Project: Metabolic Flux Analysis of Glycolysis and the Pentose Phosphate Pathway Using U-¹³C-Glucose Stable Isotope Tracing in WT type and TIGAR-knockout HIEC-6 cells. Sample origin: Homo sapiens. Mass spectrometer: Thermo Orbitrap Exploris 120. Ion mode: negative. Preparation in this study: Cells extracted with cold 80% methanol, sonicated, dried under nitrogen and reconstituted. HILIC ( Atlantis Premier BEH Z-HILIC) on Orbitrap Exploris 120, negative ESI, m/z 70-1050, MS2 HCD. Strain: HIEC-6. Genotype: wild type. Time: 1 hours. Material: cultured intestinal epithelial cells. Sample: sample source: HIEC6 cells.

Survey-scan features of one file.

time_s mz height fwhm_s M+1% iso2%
242 117.2580 6.5e5 10 - -
242 634.0562 7.9e5 4 - -
242 269.7993 5.2e5 2 - -
242 1003.5530 1.1e6 4 - -
242 482.9866 7.8e5 2 - -
242 76.2560 7.3e5 2 - -
243 88.6722 9.1e5 11 - -
243 137.7589 6.6e5 6 - -
243 96.7568 6.3e5 3 - -
243 469.0516 1.6e6 2 - -
243 106.7838 1.5e6 11 - -
243 158.2599 6.4e5 9 - -
243 97.7838 6.0e5 3 - -
243 288.0136 1.1e6 2 - -
243 607.0439 9.8e5 6 - -
243 527.9909 7.3e5 4 - -
244 882.0525 9.1e5 11 - -
244 862.0338 1.4e6 2 - -
244 932.0263 1.3e6 3 59 -
244 908.0704 1.3e6 2 - -
244 990.0732 7.4e5 2 - -
244 126.0032 5.1e5 2 - -
244 252.0466 1.4e6 2 - -
244 76.2561 7.2e5 4 - -
245 469.0069 1.6e6 5 - -
245 633.0008 1.6e6 13 - -
245 223.0127 1.2e6 6 - -
245 701.0224 1.1e6 14 - -
245 715.0064 1.2e6 4 - -
245 663.0649 8.5e5 3 - -
245 973.0276 1.6e6 8 - -
245 390.0337 9.5e5 10 - -
245 1014.0292 1.7e6 4 - -
246 879.5458 1.2e6 1 - -
246 447.0350 5.8e5 2 - -
246 973.5296 1.1e6 6 - -
246 800.0493 9.9e5 9 - -
246 607.0528 7.9e5 11 - -
247 740.0029 1.0e6 13 - -
247 633.0079 1.2e6 2 - -
247 482.9865 7.7e5 2 - -
247 427.0187 7.6e5 18 - -
247 99.0063 4.5e5 4 - -
248 282.0571 1.7e6 3 - -
248 633.0671 1.4e6 2 - -
248 1043.5519 1.1e6 5 - -
248 904.0089 1.0e6 17 - -
248 142.0230 5.6e5 2 - -
248 856.0782 1.1e6 5 - -
248 259.0911 6.7e5 2 - -
248 97.7837 4.9e5 6 - -
248 657.9999 7.1e5 8 - -
248 114.9493 5.3e5 4 - -
249 551.0542 1.1e6 7 - -
249 79.5606 1.6e6 4 - -
249 480.0008 7.6e5 4 - -
249 447.0665 6.0e5 4 - -
249 387.0421 1.5e6 4 - -
249 74.0247 1.1e6 6 - -
249 223.0273 1.0e6 5 - -
249 938.0815 6.7e5 5 - -
250 986.0115 9.5e5 7 - -
250 551.0098 1.4e6 5 - -
250 891.0251 9.4e5 10 - -
250 775.0796 5.8e5 4 - -
250 783.0254 5.1e5 5 - -
250 1015.0316 4.4e5 2 - -
250 387.0442 1.6e6 3 - -
250 410.9872 1.1e6 18 - -
250 492.9903 1.1e6 12 - -
250 813.0155 4.6e5 2 - -
251 1014.5313 1.2e6 4 - -
251 201.0576 6.4e5 5 - -
251 96.7569 5.3e5 1 - -
251 143.0234 3.5e5 3 - -
251 944.5083 6.7e5 4 - -
251 76.2561 6.1e5 4 - -
251 1026.5105 4.4e5 2 - -
251 937.0026 4.3e5 3 - -
251 609.9941 4.1e5 7 - -
252 482.9870 9.0e5 3 - -
252 633.0620 7.8e5 2 - -
252 591.0245 6.9e5 6 - -
252 809.9960 5.8e5 4 - -
252 159.9392 5.0e5 2 - -
252 562.9878 1.0e6 3 - -
252 944.0062 8.2e5 3 - -
252 1031.0245 4.1e5 3 - -
253 88.0404 5.3e5 4 - -
253 319.0946 4.0e5 6 - -
253 895.0182 3.9e5 2 - -
253 143.0234 2.1e5 3 - -
253 1015.0320 6.6e5 2 - -
253 114.9493 6.0e5 2 - -
253 269.7990 2.7e5 2 - -
253 482.9797 6.7e5 4 - -
253 850.0231 5.0e5 3 - -
253 575.9970 3.2e5 3 - -
254 263.0125 4.0e5 7 - -
254 446.9816 3.9e5 3 - -
254 682.0337 3.1e5 1 - -
254 398.9819 1.2e6 14 - -
254 469.0071 6.3e5 3 - -
254 985.5101 4.3e5 5 - -
254 920.5467 4.0e5 3 - -
254 209.0044 3.9e5 4 - -
254 937.0016 3.0e5 4 - -
254 190.0155 2.8e5 2 - -
255 822.0058 9.5e5 7 - -
255 645.9888 9.1e5 9 - -
255 223.0273 6.4e5 2 - -
255 564.9846 4.9e5 3 - -
255 891.5266 2.7e5 2 - -
255 611.0722 2.4e5 3 - -
255 649.0093 1.0e6 19 - -
255 644.9911 8.4e5 4 - -
255 345.0154 8.1e5 17 - -
255 141.0122 7.5e5 3 - -
255 862.0039 7.0e5 7 86 -
255 271.0701 5.2e5 3 - -
255 905.0105 3.0e5 3 - -
255 403.0000 2.9e5 6 - -
255 76.2561 2.9e5 2 - -
255 726.9939 4.8e5 8 - -
255 903.5070 4.3e5 5 - -
255 120.0316 2.6e5 3 - -
255 463.0125 2.5e5 4 - -
255 607.0548 2.5e5 2 - -
255 141.1308 1.8e5 3 - -
255 98.9490 3.0e5 5 - -
256 728.9922 4.1e5 4 - -
256 235.9791 2.7e5 14 - -
256 128.0353 2.1e5 2 - -
256 141.0132 1.2e6 2 - -
256 955.9878 5.1e5 3 - -
256 74.0247 4.0e5 7 - -
256 1037.9902 3.1e5 4 - -
256 99.0063 4.1e5 3 - -
256 810.9957 2.8e5 3 - -
256 130.0874 2.6e5 3 - -
256 203.0231 2.6e5 12 - -
256 201.0575 2.3e5 4 - -
256 76.2561 1.9e5 2 - -
256 96.7570 1.7e5 3 - -
256 509.0216 1.0e6 21 24 -
256 727.9921 7.6e5 14 - -
256 365.0315 5.3e5 7 - -
256 996.9888 3.9e5 6 - -
256 400.9769 3.8e5 7 - -
256 1026.5113 3.8e5 5 - -
256 483.9865 2.5e5 5 - -
256 832.9590 2.0e5 11 - -
257 316.9788 7.6e5 16 - -
257 780.5027 3.1e5 3 - -
257 646.9888 3.0e5 5 - -
257 895.0184 2.6e5 8 - -
257 305.0345 6.1e5 4 - -
257 914.9863 4.8e5 2 - -
257 529.0382 2.5e5 2 - -
257 891.9999 1.8e5 3 - -
257 659.0014 1.7e5 3 - -
257 527.9908 1.6e5 3 - -
257 201.0255 9.7e5 6 - -
257 997.4907 2.1e5 4 - -
258 567.0063 8.3e5 18 - -
258 1008.9693 5.4e5 9 - -
258 780.0007 4.5e5 9 - -
258 89.0244 3.2e5 7 - -
258 318.9744 3.1e5 12 - -
258 211.0758 3.0e5 3 - -
258 833.9572 2.6e5 12 - -
258 505.1150 4.1e5 3 - -
258 967.9686 3.0e5 7 - -
258 915.4879 2.8e5 4 - -
258 956.4892 2.8e5 4 65 -
258 792.4835 2.8e5 5 - -
258 484.9782 2.3e5 2 - -
258 874.4865 3.0e5 3 - -
258 927.9698 2.3e5 4 - -
259 750.9802 4.6e5 4 - -
259 387.0422 3.6e5 2 - -
259 483.1330 3.6e5 3 - -
259 179.0561 2.8e5 3 - -
259 1003.0516 1.8e5 5 - -
259 218.9583 3.8e5 12 - -
259 833.4845 2.8e5 4 - -
259 860.9950 2.0e5 11 - -
259 692.9911 1.9e5 5 - -
259 307.9975 1.8e5 8 - -
259 873.9848 5.1e5 2 - -
259 318.9800 2.3e5 5 - -
259 166.0344 1.7e5 2 - -
259 200.9726 1.6e5 5 - -
260 731.0123 7.6e5 13 - -
260 832.9831 5.2e5 8 - -
260 885.9649 3.3e5 5 - -
260 190.9860 2.6e5 13 - -
260 141.0109 2.1e5 3 - -
260 880.4623 1.6e5 3 - -
261 791.9818 5.0e5 8 - -
261 410.0479 4.7e5 7 - -
261 485.0031 4.4e5 3 - -
261 709.9787 2.7e5 4 - -
261 732.0158 1.7e5 5 - -
261 926.9667 5.2e5 10 - -
261 984.0688 1.8e5 4 - -
261 201.0255 1.2e6 3 - -
261 656.0571 6.1e5 5 - -
261 738.0602 5.1e5 5 31 -
261 820.0631 3.9e5 5 25 -
261 750.9559 2.3e5 9 - -
261 927.4681 2.3e5 5 - -
261 897.9463 1.8e5 5 - -
261 754.9735 1.7e5 4 - -
262 191.9838 7.6e5 8 - -
262 223.0277 5.5e5 7 - -
262 979.9491 2.0e5 4 - -
262 902.0662 2.0e5 6 - -
262 844.9637 3.9e5 9 - -
262 118.9695 3.1e5 6 - -
262 803.9623 2.5e5 5 - -
262 778.9921 2.0e5 11 - -
262 968.4700 2.0e5 5 - -
262 100.0404 1.9e5 6 - -
262 492.0510 6.9e5 7 - -
262 574.0539 6.0e5 4 - -
262 238.9688 2.6e5 8 - -
262 938.9483 1.6e5 2 - -
263 200.0540 9.1e5 4 - -
263 223.0278 4.8e5 2 - -
263 305.0344 2.4e5 1 - -
263 387.0442 1.8e5 4 - -
263 201.0255 1.2e6 4 - -
263 158.9391 1.1e6 4 - -
263 119.0170 6.7e5 4 - -
263 328.0449 2.6e5 7 - -
263 668.9523 2.1e5 5 - -
263 796.9585 1.7e5 2 - -
263 696.9890 2.1e5 7 - -
263 118.0510 1.1e6 1 9 -
263 141.0205 5.9e5 3 - -
263 762.9607 2.4e5 7 - -
264 216.0989 1.7e5 4 - -
264 119.0170 9.2e5 2 - -
264 143.9914 3.3e5 6 - -
264 335.1477 2.3e5 6 - -
264 236.9769 5.4e5 14 - -
265 116.9286 1.5e6 3 - -
265 217.0030 5.1e5 10 - -
265 116.9725 6.7e5 1 - -
265 249.0163 2.1e5 5 - -
265 614.9859 1.7e5 8 - -
265 236.9712 1.7e6 15 - -
265 118.0510 1.3e6 2 - -
265 208.1190 3.4e5 5 - -
265 669.9506 2.1e5 10 - -
266 119.0170 1.1e6 1 - -
266 290.0882 5.6e5 6 - -
266 221.0307 6.7e5 5 8 89
266 200.0565 2.1e5 5 - -
267 88.0404 7.6e5 1 - -
267 135.0299 4.0e5 2 - -
267 154.9473 3.4e5 4 - -
267 566.0432 3.2e5 2 21 -
267 265.1479 1.7e5 3 - -
268 402.0370 3.6e5 2 - -
268 754.0102 2.1e5 2 - -
268 119.0170 9.5e5 3 - -
268 106.9808 5.9e5 1 - -
268 648.0462 2.6e5 2 16 -
268 484.0401 2.5e5 2 17 -
268 238.0309 2.0e5 2 - -
268 672.0073 1.9e5 3 - -
268 194.9058 1.7e6 2 - -
268 156.0278 1.4e6 2 - -
268 109.0407 4.2e5 1 - -
268 171.0387 4.0e5 2 - -
268 320.0340 3.8e5 2 11 -
268 170.0435 3.5e5 2 - -
268 172.9579 3.3e5 2 - -
268 83.0251 3.0e5 12 - -
268 250.9846 1.8e5 2 - -
268 88.0404 1.6e6 2 4 -
268 142.0203 1.1e6 3 - -
268 196.9943 5.3e5 2 - -
268 335.0895 4.6e5 2 15 -
268 178.9837 3.0e5 2 - -
268 298.1296 2.7e5 14 - -
268 189.9656 2.6e5 2 - -
268 185.0544 2.4e5 1 - -
268 215.0649 2.0e5 1 - -
268 166.9837 1.8e5 4 - -
269 118.0510 1.3e6 5 - -
269 195.0510 7.9e5 2 7 -
269 106.9808 7.7e5 2 - -
269 256.0915 6.8e5 1 - -
269 154.9474 6.7e5 2 - -
269 179.0561 2.6e5 7 - -
269 188.9839 2.0e5 2 - -
269 332.0898 6.8e5 2 - -
269 257.0755 4.3e5 2 - -
269 98.9491 2.8e5 38 - -
269 637.0803 2.5e5 1 - -
269 249.0468 5.4e5 5 - -
269 391.0710 5.3e5 5 - -
269 487.1781 4.3e5 4 - -
269 495.0560 3.5e5 2 - -
269 303.0809 1.9e5 2 - -
269 275.0319 1.7e5 2 - -
269 203.0205 8.8e5 5 - -
269 421.1374 3.7e5 2 - -
269 322.1132 2.4e5 4 - -
269 150.0172 1.7e5 4 - -
270 314.1103 1.4e6 3 - -
270 417.0981 2.8e5 3 - -
270 667.1514 2.6e5 4 - -
270 663.1071 2.5e5 1 - -
270 589.1885 2.4e5 1 - -
270 203.0822 2.2e5 5 - -
270 243.9761 1.3e6 4 10 43
270 146.0589 1.1e6 2 8 -
270 348.0485 5.4e5 3 - -
270 813.2211 4.2e5 2 26 -
270 261.0027 4.2e5 4 - -
270 295.1022 3.6e5 3 - -
270 493.1198 2.5e5 3 - -
270 199.9863 2.5e5 4 - -
270 78.2786 1.8e5 3 - -
270 563.1671 1.1e6 2 20 -
270 244.9740 1.1e6 4 9 -
270 100.9336 1.0e6 4 - -
270 649.2151 8.0e5 2 25 -
270 125.0357 7.7e5 3 - -
270 477.1191 7.5e5 4 - -
270 201.0710 6.4e5 4 20 18
270 731.2181 6.0e5 2 29 -
270 262.0005 5.9e5 4 - -
270 115.9207 5.3e5 5 - -
270 347.0505 4.7e5 3 - -
270 727.1733 4.6e5 3 - -
270 817.2663 4.2e5 1 36 -
270 494.1174 3.3e5 3 46 -
270 99.0564 3.3e5 3 - -
270 82.0298 3.2e5 4 - -
270 329.0871 2.4e5 4 - -
270 349.0460 2.4e5 3 - -
270 671.1955 2.1e5 2 - -
270 99.9496 2.1e5 3 - -
270 895.2240 2.0e5 2 - -
270 985.3162 1.9e5 2 - -
271 202.0788 1.6e6 4 - -
271 203.0866 1.3e6 3 - -
271 395.1159 1.2e6 3 13 -
271 160.9355 1.2e6 3 - -
271 84.0455 9.8e5 3 - -
271 237.0915 5.2e5 11 - -
271 182.9867 5.0e5 4 - -
271 899.2693 2.8e5 2 46 -
271 809.1762 2.5e5 4 23 -
271 503.1451 1.9e5 3 - -
271 357.0768 1.8e5 4 - -
271 101.0720 1.2e6 4 - -
271 645.1702 7.3e5 3 29 -
271 335.0950 3.5e5 2 - -
271 330.0243 2.7e5 2 - -
271 585.1487 2.6e5 3 - -
271 581.1040 2.6e5 4 30 -
271 753.1989 2.4e5 3 - -
271 981.2715 1.6e5 2 - -
271 559.1222 6.3e5 4 17 -
271 499.1013 4.1e5 4 - -
271 98.0247 2.1e5 5 - -
271 478.1225 1.7e5 3 - -
272 309.0681 4.6e5 5 - -
272 641.1252 3.9e5 4 28 -
272 205.0175 2.9e5 5 - -
272 723.1284 2.7e5 4 - -
272 145.0589 5.3e5 1 - -
272 331.0500 3.8e5 6 - -
272 637.0803 3.4e5 3 - -
272 805.1313 1.8e5 4 - -
272 160.9358 1.1e6 2 - -
272 413.0530 5.9e5 6 - -
272 473.0741 3.8e5 6 23 -
272 495.0561 3.7e5 4 - -
272 577.0592 3.4e5 4 - -
272 426.0066 1.9e5 2 - -
272 508.0094 1.9e5 3 - -
272 117.9287 9.9e5 4 - -
272 555.0771 4.3e5 3 18 -
272 719.0834 1.9e5 5 - -
272 683.0232 1.7e5 2 26 -
273 743.0449 2.3e5 3 22 -
273 507.0120 1.7e5 4 - -
273 114.9341 6.2e5 2 - -
274 314.9302 5.3e5 3 21 11
274 168.9893 3.9e5 20 - -
274 738.9997 2.8e5 3 16 -
274 232.9247 2.1e5 3 - -
274 273.8831 1.7e5 3 - -
